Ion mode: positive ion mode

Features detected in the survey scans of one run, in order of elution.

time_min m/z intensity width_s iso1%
15.56 581.575 6.3e1 7 -
15.56 427.385 6.0e1 15 -
15.56 431.332 5.7e1 6 -
15.56 650.655 5.5e1 5 -
15.56 582.483 5.5e1 4 -
15.56 499.503 5.1e1 4 -
15.56 338.338 4.7e1 2 -
15.56 717.537 4.0e1 9 -
15.56 745.575 3.8e1 7 -
15.57 454.397 1.7e2 10 -
15.57 440.362 1.7e2 20 -
15.57 538.524 1.6e2 8 -
15.57 468.411 1.6e2 4 -
15.57 503.422 1.5e2 11 -
15.57 526.423 1.2e2 7 -
15.57 589.525 1.1e2 4 -
15.57 512.513 1.1e2 6 -
15.57 568.561 1.0e2 4 -
15.57 700.561 9.2e1 4 -
15.57 553.531 8.5e1 5 -
15.57 471.361 7.9e1 4 -
15.57 593.575 7.3e1 4 -
15.57 636.640 7.1e1 4 -
15.57 595.594 6.6e1 4 -
15.57 647.601 6.3e1 7 -
15.58 556.451 1.4e2 8 -
15.58 600.503 1.3e2 4 -
15.58 563.511 1.3e2 10 -
15.58 437.370 1.1e2 5 -
15.58 419.332 1.1e2 4 -
15.58 470.459 9.2e1 14 -
15.58 186.983 8.6e1 4 -
15.58 619.588 6.7e1 4 -
15.58 595.485 6.4e1 5 -
15.58 697.606 4.6e1 4 -
15.58 657.548 6.9e1 6 -
15.58 511.392 6.9e1 6 -
15.58 514.427 6.7e1 8 -
15.58 500.408 6.5e1 4 -
15.58 458.355 4.5e1 3 -
